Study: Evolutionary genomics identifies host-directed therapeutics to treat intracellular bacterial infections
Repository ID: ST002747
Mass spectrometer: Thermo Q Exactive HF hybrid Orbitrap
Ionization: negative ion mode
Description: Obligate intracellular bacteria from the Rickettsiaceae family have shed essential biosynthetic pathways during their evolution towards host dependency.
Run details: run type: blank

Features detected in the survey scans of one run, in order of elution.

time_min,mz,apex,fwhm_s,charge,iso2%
5.67,772.5487,1.1e5,4,-,-
5.67,337.2055,7.2e4,4,-,-
5.67,558.3289,7.0e4,3,-,-
5.67,472.2403,2.4e5,13,-,-
5.67,873.5608,1.6e5,3,1,-
5.67,767.5111,9.4e4,4,-,-
5.67,529.3868,8.7e4,6,-,-
5.67,339.3267,8.3e4,8,-,-
5.68,510.3498,1.8e5,12,-,-
5.68,239.1286,7.8e4,6,-,-
5.68,638.5087,7.0e4,2,-,-
5.68,748.4326,1.0e5,5,-,-
5.68,390.2945,8.3e4,13,-,-
5.68,508.3728,7.4e4,5,-,-
5.69,301.7885,2.2e5,4,-,-
5.69,467.3054,8.3e4,8,-,-
5.69,766.2351,7.3e4,1,-,-
5.69,813.3781,6.6e4,2,-,-
5.69,277.1812,6.4e4,7,-,-
5.69,708.3365,2.9e5,4,1,-
5.69,483.3280,1.5e5,12,-,-
5.69,803.2944,1.5e5,3,-,-
5.69,285.2707,9.7e4,7,-,-
5.69,776.2648,8.4e4,3,-,-
5.69,316.1039,7.4e4,7,-,-
5.70,790.2783,2.8e5,4,1,-
5.70,588.4681,8.6e4,4,-,-
5.70,307.0775,8.4e4,6,-,-
5.70,325.0167,7.1e4,4,-,-
5.70,623.4902,6.7e4,8,-,-
5.71,786.3040,8.6e4,3,-,-
5.71,722.5146,8.2e4,3,1,-
5.71,1138.3247,1.1e5,3,-,-
5.71,666.5106,6.5e4,3,-,-
5.72,340.2029,8.2e4,10,-,-
5.72,301.7961,7.4e4,2,-,-
5.72,800.3197,1.2e5,4,-,-
5.73,672.4166,7.1e4,2,-,-
5.73,331.0001,7.1e4,7,-,-
5.74,689.5361,6.7e4,5,-,-
5.74,501.4280,9.4e4,3,-,-
5.74,388.2788,6.6e4,2,-,-
5.76,295.2643,7.9e4,2,-,-
5.76,404.3098,6.6e4,2,-,-
5.76,1173.7603,1.6e5,3,1,-
5.76,387.0263,9.4e4,8,-,-
5.78,625.5056,2.2e5,6,-,-
5.78,654.5406,1.7e5,5,-,-
5.78,650.2942,1.6e5,2,-,-
5.80,639.5211,1.8e5,69,-,-
5.80,440.9983,1.8e5,3,-,-
5.80,652.5254,1.6e5,4,-,-
5.80,250.1447,1.5e5,9,-,-
5.80,276.9916,1.5e5,2,-,-
5.80,387.2754,2.6e5,9,-,-
5.80,306.2520,2.4e5,18,-,-
5.80,680.5563,2.0e5,6,-,-
5.80,706.3403,1.7e5,5,-,-
5.80,391.2738,1.5e5,6,-,-
5.81,292.1918,2.1e5,4,-,-
5.81,418.3256,1.9e5,8,-,-
5.81,798.3683,1.7e5,3,-,-
5.83,301.7959,2.5e5,6,-,-
5.83,391.3036,1.9e5,2,-,-
5.83,439.3066,2.1e5,35,-,-
5.83,242.1757,1.3e5,3,-,-
5.86,637.5055,1.5e5,3,-,-
5.86,819.5968,2.4e5,4,-,-
5.87,747.5467,1.0e5,5,-,-
5.87,413.2909,9.7e4,2,-,-
5.88,816.3586,1.3e5,2,-,-
5.88,691.5515,9.1e4,2,-,-
5.88,708.5285,8.4e4,2,-,-
5.89,860.3726,1.3e5,5,-,-
5.89,652.5251,9.9e4,4,-,-
5.90,765.3610,1.6e5,4,-,-
5.90,708.3365,1.3e5,5,-,-
5.90,634.5058,7.8e4,4,-,-
5.91,783.3318,2.4e5,4,1,-
5.91,359.1530,7.3e4,2,-,-
5.92,393.3740,6.9e4,4,-,-
5.92,284.9904,6.6e4,4,-,-
5.93,813.7022,1.7e5,3,1,-
5.93,255.2408,8.2e4,2,-,-
5.94,555.4422,2.3e5,4,-,-
5.94,824.4198,2.0e5,5,-,-
5.94,1042.2453,1.9e5,4,1,74
5.94,387.0262,1.7e5,5,-,-
5.94,658.3676,1.5e5,7,-,-
5.94,483.3280,1.3e5,6,-,-
5.94,748.4324,1.1e5,4,-,-
5.94,455.2505,9.2e4,3,-,-
5.94,445.2214,2.0e5,6,-,-
5.94,459.3269,1.8e5,4,-,-
5.94,221.1543,1.8e5,8,-,-
5.94,819.6403,1.5e5,4,-,-
5.94,397.2264,1.5e5,3,-,-
5.94,509.4579,1.4e5,3,-,-
5.94,313.0785,1.1e5,2,-,-
5.94,439.3792,1.1e5,3,-,-
5.94,338.1973,1.1e5,11,-,-
5.94,662.5375,1.1e5,22,-,-
5.94,355.1875,7.8e4,12,-,-
5.95,269.2486,2.4e5,4,-,-
5.95,469.2657,2.2e5,4,-,-
5.95,339.3267,2.1e5,6,-,-
5.95,395.2657,1.9e5,16,-,-
5.95,365.2671,1.9e5,5,-,-
5.95,766.5411,1.8e5,2,-,-
5.95,445.3539,1.7e5,5,-,-
5.95,1045.2433,1.5e5,2,-,-
5.95,558.3300,1.5e5,2,-,-
5.95,820.6421,1.4e5,3,-,-
5.95,439.2835,1.3e5,6,-,-
5.95,440.9980,1.3e5,6,-,-
5.95,405.3041,1.3e5,5,-,-
5.95,366.9933,1.1e5,9,-,-
5.95,316.1041,1.0e5,3,-,-
5.95,277.1817,1.0e5,8,-,-
5.95,469.2114,9.0e4,3,-,-
5.96,854.4305,2.5e5,4,-,-
5.96,822.4050,2.0e5,3,-,-
5.96,405.2676,1.8e5,4,-,-
5.96,337.2056,1.6e5,4,-,-
5.96,699.6335,1.6e5,3,-,-
5.96,613.5244,1.5e5,3,-,-
5.96,337.2361,1.5e5,4,-,-
5.96,498.3081,1.4e5,5,-,-
5.96,353.3426,1.4e5,4,-,-
5.96,369.3005,1.3e5,4,-,-
5.96,755.3007,1.3e5,3,-,-
5.96,292.8915,1.2e5,5,-,-
5.96,425.3641,1.2e5,5,-,-
5.96,811.6216,1.0e5,6,-,-
5.96,402.2942,7.9e4,6,-,-
5.97,529.4630,2.9e5,4,1,-
5.97,472.2404,2.3e5,8,-,-
5.97,691.5385,2.1e5,3,-,-
5.97,374.2732,2.1e5,5,-,-
5.97,409.2446,2.1e5,5,-,-
5.97,645.5322,1.7e5,4,-,-
5.97,621.5833,1.7e5,4,-,-
5.97,777.5940,1.6e5,5,-,-
5.97,672.4165,1.6e5,6,-,-
5.97,344.9790,1.4e5,5,-,-
5.97,279.1636,1.3e5,4,-,-
5.97,327.1805,1.2e5,5,-,-
5.97,244.0645,1.1e5,9,-,-
5.97,583.3535,9.6e4,4,-,-
5.97,267.1438,8.7e4,5,-,-
5.97,838.4346,2.4e5,6,1,-
5.97,836.4204,2.3e5,4,1,-
5.97,716.2914,2.2e5,4,-,-
5.97,692.3047,1.5e5,3,-,-
5.97,482.3338,1.4e5,6,-,-
5.97,310.2023,1.4e5,6,-,-
5.97,455.0138,1.1e5,8,-,-
5.97,593.1613,1.1e5,4,-,-
5.97,393.1717,1.0e5,8,-,-
5.97,407.1873,1.0e5,4,-,-
5.98,557.4214,1.4e5,4,-,-
5.98,305.0230,1.3e5,2,-,-
5.98,285.2705,1.2e5,7,-,-
5.98,810.2774,1.1e5,5,-,-
5.98,331.0002,8.3e4,4,-,-
5.99,633.3445,1.6e5,7,-,-
5.99,716.5245,1.4e5,3,-,-
5.99,276.9917,1.2e5,8,-,-
5.99,636.5217,1.1e5,10,-,-
6.00,638.3326,2.1e5,4,-,-
6.00,443.3377,7.6e4,3,-,-
6.00,666.5403,7.4e4,6,-,-
6.00,426.9825,6.8e4,6,-,-
6.01,1152.3391,9.6e4,3,-,-
6.01,706.3404,7.9e4,2,-,-
6.01,441.3224,7.1e4,7,-,-
6.01,936.3835,7.0e4,4,-,-
6.01,323.1867,7.6e4,6,-,-
6.02,460.3468,2.5e5,4,-,-
6.02,375.9853,7.7e4,5,-,-
6.03,774.3242,1.4e5,4,1,49
6.03,402.0062,8.7e4,8,-,-
6.03,852.3397,7.7e4,4,-,-
6.03,510.3497,7.7e4,3,-,-
6.04,416.0222,1.9e5,6,-,-
6.04,798.3681,2.7e5,5,1,-
6.04,781.3533,1.3e5,4,-,-
6.04,784.3526,2.2e5,4,-,-
6.04,822.3761,1.8e5,4,1,-
6.04,898.3302,1.1e5,4,1,-
6.04,308.2677,7.1e4,6,-,-
6.06,857.4056,2.2e5,13,1,-
6.06,813.3793,1.5e5,4,1,-
6.06,829.3742,1.2e5,4,1,-
6.06,752.3621,7.3e4,4,-,-
6.08,591.5728,1.7e5,5,1,-
6.08,768.3574,1.5e5,4,1,-
6.08,563.3418,8.4e4,4,-,-
6.08,758.3288,6.9e4,1,-,-
6.10,766.5409,1.7e5,4,1,-
6.10,811.3637,1.2e5,3,-,-
6.10,674.3500,1.2e5,4,-,-
6.10,742.5409,1.0e5,3,-,-
6.10,802.3022,8.7e4,4,-,-
6.10,782.3733,2.7e5,4,1,-
6.10,720.3357,2.5e5,4,1,-
6.10,783.3326,2.2e5,2,1,-
6.10,682.5713,1.0e5,5,-,-
6.10,789.4776,8.5e4,12,-,-
6.10,765.3576,7.6e4,3,-,-
6.10,439.2837,7.4e4,5,-,-
6.10,397.2263,7.1e4,7,-,-
6.11,423.2759,1.1e5,4,-,-
6.11,402.2942,9.9e4,20,-,-
6.11,593.1610,7.1e4,5,-,-
6.11,316.1040,7.1e4,8,-,-
6.13,778.3031,2.5e5,5,-,-
6.13,677.5371,1.2e5,18,-,-
6.13,390.2945,9.8e4,10,-,-
6.13,410.1618,8.4e4,10,-,-
6.13,824.2930,1.8e5,3,-,-
6.14,749.2875,1.2e5,5,-,-
6.14,664.6196,9.3e4,2,-,-
6.14,248.9731,7.6e4,11,-,-
6.15,654.5405,1.7e5,47,-,-
6.15,526.4480,1.2e5,3,-,-
6.15,630.4778,9.3e4,4,-,-
6.15,597.4303,2.6e5,5,-,-
6.15,529.4226,1.3e5,4,-,-
6.15,734.3517,1.2e5,3,-,-
6.15,391.3037,1.1e5,3,-,-
6.16,529.4629,2.5e5,6,-,-
6.16,530.4663,1.6e5,5,-,-
6.16,820.4253,1.0e5,2,-,-
6.16,407.1874,8.4e4,9,-,-
6.16,226.0901,7.4e4,12,-,-
6.16,393.3742,7.2e4,6,-,-
6.17,652.5248,1.2e5,17,-,-
6.17,634.5062,1.1e5,6,-,-
6.17,626.4554,1.1e5,4,-,-
6.17,650.5175,1.5e5,5,-,-
6.17,624.5328,1.2e5,3,-,-
6.17,374.2736,9.7e4,7,-,-
6.17,599.5495,7.3e4,3,-,-
6.18,535.5211,1.9e5,6,1,-
6.18,594.5048,7.0e4,4,-,-
6.19,599.4282,1.0e5,4,-,-
6.19,720.3572,1.0e5,3,-,-
6.19,649.5145,2.9e5,5,-,-
6.19,637.4694,2.0e5,5,-,-
6.19,517.2998,7.4e4,4,-,-
6.19,839.3959,7.1e4,3,-,-
6.20,826.4004,1.9e5,3,-,-
6.20,301.7957,1.5e5,2,-,-
6.20,723.3313,1.5e5,5,1,-
6.20,824.3086,8.1e4,4,-,-
6.20,666.5408,7.7e4,11,-,-
6.21,640.4441,1.8e5,4,-,-
6.21,623.4538,1.5e5,4,-,-
6.21,793.3920,1.4e5,5,-,-
6.21,844.3903,7.4e4,4,-,-
6.21,509.3746,6.9e4,3,-,-
6.21,308.2677,6.8e4,10,-,-
6.21,706.3395,6.8e4,2,-,-
6.21,626.5082,6.7e4,3,-,-
6.22,813.3814,1.8e5,3,-,-
6.22,794.3477,1.4e5,4,1,-
6.22,771.3402,9.5e4,3,-,-
6.22,810.4044,9.1e4,3,-,-
6.22,850.4111,9.0e4,3,-,-
6.22,812.3842,1.3e5,3,-,-
6.23,638.4731,8.8e4,4,-,-
6.23,827.4033,8.0e4,4,-,-
6.23,520.4095,6.7e4,4,-,-
6.23,441.3224,6.4e4,2,-,-
6.23,770.3373,2.4e5,4,-,-
6.23,756.3210,1.7e5,4,1,-
6.23,416.0217,9.4e4,3,-,-
6.23,560.3497,6.7e4,10,-,-
6.24,753.3213,7.0e4,4,-,-
6.24,890.2732,7.6e4,3,-,-
6.26,752.3623,1.1e5,4,1,-
6.28,678.5400,6.7e4,3,-,-
6.28,520.4094,7.3e4,5,-,-
6.29,588.4643,1.2e5,4,1,-
6.31,811.3636,1.3e5,4,1,-
6.31,581.4349,1.0e5,4,1,-
6.33,727.3057,1.7e5,4,1,-
6.33,734.3522,1.6e5,4,1,-
6.33,785.3480,2.2e5,4,1,-
6.33,801.3424,2.1e5,5,1,-
6.33,782.3733,7.4e4,6,-,-
6.33,768.3573,6.8e4,5,-,-
6.33,493.3642,6.8e4,4,-,-
6.34,301.7944,1.5e5,1,-,-
6.34,239.1286,1.2e5,8,-,-
6.34,355.1875,1.1e5,9,-,-
6.34,708.5280,7.6e4,3,-,-
6.34,467.3049,6.8e4,5,-,-
6.35,299.2592,8.9e4,4,-,-
6.35,311.9747,8.5e4,3,-,-
6.35,227.0573,7.1e4,2,-,-
6.35,398.9876,7.0e4,4,-,-
6.35,593.1605,6.9e4,4,-,-
6.35,440.9980,1.2e5,9,-,-
6.35,558.3290,1.0e5,4,-,-
6.35,350.1254,7.3e4,3,-,-
6.36,822.6151,1.5e5,9,1,-
6.36,691.5394,1.2e5,3,-,-
6.36,773.3110,1.1e5,3,-,-
6.36,586.3278,7.4e4,4,-,-
6.36,229.0729,6.9e4,3,-,-
6.36,616.4989,2.3e5,4,-,-
6.36,819.6406,1.8e5,5,1,-
6.36,421.4052,1.6e5,4,-,-
6.36,587.5081,1.2e5,2,-,-
6.36,397.2264,9.3e4,2,-,-
6.36,377.2870,8.2e4,4,-,-
6.36,465.3244,7.5e4,8,-,-
6.37,368.2469,2.4e5,6,-,-
6.37,393.2849,2.3e5,5,-,-
6.37,706.5581,2.3e5,2,-,-
6.37,381.3737,2.3e5,4,-,-
6.37,267.2330,2.2e5,7,-,-
6.37,823.2909,1.9e5,4,-,-
6.37,459.3273,1.9e5,4,-,-
6.37,700.5297,1.8e5,2,1,-
6.37,482.3336,1.4e5,6,-,-
6.37,365.2672,1.3e5,6,-,-
6.37,695.5478,1.2e5,4,-,-
6.37,434.3385,1.1e5,6,-,-
6.37,289.0871,8.6e4,14,-,-
6.37,682.5709,8.2e4,3,-,-
6.38,221.1543,2.2e5,5,-,-
6.38,747.4307,2.0e5,7,1,-
6.38,439.2840,2.0e5,1,-,-
6.38,1041.9285,1.7e5,2,-,-
6.38,491.3778,1.6e5,4,-,-
6.38,495.4423,1.5e5,3,-,-
6.38,681.5327,1.5e5,3,-,-
6.38,750.5454,1.5e5,2,-,-
6.38,438.3952,1.5e5,2,-,-
6.38,353.2003,1.3e5,7,-,-
6.38,666.5106,1.2e5,3,-,-
6.38,409.2450,1.2e5,6,-,-
6.38,493.3571,1.1e5,5,-,-
6.38,509.3754,1.1e5,5,-,-
6.38,368.3615,1.1e5,5,-,-
6.38,337.2055,9.2e4,8,-,-
6.38,672.4169,9.1e4,6,-,-
6.38,455.2503,7.7e4,5,-,-
6.39,441.3951,2.8e5,4,1,-
6.39,309.1738,2.8e5,6,-,-
6.39,326.1877,2.7e5,5,-,-
6.39,791.7884,1.9e5,2,1,-
6.39,445.2214,1.6e5,5,-,-
6.39,777.5936,1.6e5,3,1,-
6.39,483.3280,1.2e5,6,-,-
6.39,658.3673,1.2e5,6,-,-
6.39,378.1537,1.1e5,5,-,-
6.39,333.2800,1.1e5,14,-,-
6.39,475.4070,1.0e5,7,-,-
6.39,420.3229,9.6e4,8,-,-
6.39,667.5156,9.3e4,5,-,-
6.39,298.1563,8.5e4,7,-,-
6.39,402.2935,7.2e4,6,-,-
6.39,463.3772,2.1e5,4,-,-
6.39,559.3962,1.6e5,4,-,-
6.39,316.1043,1.4e5,5,-,-
6.39,789.4779,1.3e5,8,-,-
6.39,700.4145,1.2e5,5,-,-
6.39,421.2992,7.8e4,14,-,-
6.40,466.3026,2.5e5,14,-,-
6.40,451.4524,1.1e5,6,-,-
6.40,676.3927,1.0e5,9,-,-
6.40,545.3806,9.8e4,6,-,-
6.40,328.1684,9.5e4,4,-,-
6.40,396.1460,8.2e4,6,-,-
6.41,236.1052,2.2e5,7,-,-
6.41,510.3489,1.4e5,4,-,-
6.41,480.3672,1.2e5,6,-,-
6.41,527.4472,1.1e5,3,-,-
6.41,256.0828,9.6e4,7,-,-
6.41,580.4406,7.6e4,3,-,-
6.41,405.3042,6.8e4,13,-,-
6.41,634.5062,9.6e4,7,-,-
6.45,790.4811,6.6e4,1,-,-
6.46,308.2678,8.4e4,10,-,-
6.47,886.4028,2.2e5,4,1,-
6.47,810.4046,8.7e4,4,-,-
6.47,813.3800,2.0e5,5,-,-
6.47,678.3256,1.6e5,4,-,-
6.47,812.3837,9.0e4,5,-,-
6.47,691.5493,7.3e4,8,-,-
6.48,855.3899,8.1e4,4,-,-
6.48,1119.2627,8.6e4,4,-,-
6.48,848.3498,8.1e4,4,1,-
6.48,859.3678,7.6e4,3,-,-
6.48,850.4108,6.9e4,4,-,-
6.49,734.3725,2.0e5,4,-,-
